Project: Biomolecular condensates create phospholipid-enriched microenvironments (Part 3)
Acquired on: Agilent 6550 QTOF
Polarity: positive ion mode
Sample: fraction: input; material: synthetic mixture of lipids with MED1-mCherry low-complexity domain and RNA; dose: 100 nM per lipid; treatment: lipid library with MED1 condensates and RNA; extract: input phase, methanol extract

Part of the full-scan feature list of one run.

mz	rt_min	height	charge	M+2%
125.060	0.16	1.0e3	-	-
159.157	0.17	1.5e3	-	-
540.496	0.19	1.4e3	-	-
296.266	0.19	1.1e3	-	-
170.119	0.21	1.8e3	-	-
206.153	0.21	1.7e3	-	-
276.182	0.21	1.6e3	-	-
163.148	0.21	1.3e3	-	-
410.367	0.21	1.3e3	-	-
368.359	0.21	1.2e3	-	-
457.406	0.21	1.1e3	-	-
472.399	0.22	1.5e3	-	-
200.134	0.22	1.1e3	-	-
430.316	0.24	1.5e3	-	-
498.484	0.24	1.3e3	-	-
100.076	0.24	1.3e3	-	-
196.135	0.24	1.2e3	-	-
309.170	0.24	1.2e3	-	-
483.419	0.24	1.2e3	-	-
212.172	0.24	9.5e2	-	-
523.471	0.24	9.1e2	-	-
427.394	0.26	2.1e3	-	-
110.061	0.26	1.8e3	-	-
481.463	0.26	1.4e3	-	-
524.537	0.26	1.3e3	-	-
554.511	0.26	1.2e3	-	-
250.180	0.26	1.1e3	-	-
282.250	0.26	1.1e3	-	-
301.291	0.26	9.5e2	-	-
399.330	0.27	1.6e3	-	-
329.323	0.27	1.6e3	-	-
524.466	0.27	1.5e3	-	-
500.429	0.27	1.2e3	-	-
299.193	0.27	1.2e3	-	-
442.352	0.29	2.6e3	-	-
184.140	0.29	1.4e3	-	-
154.091	0.29	1.3e3	-	-
442.426	0.29	1.2e3	-	-
296.228	0.29	1.1e3	-	-
413.416	0.31	1.5e3	-	-
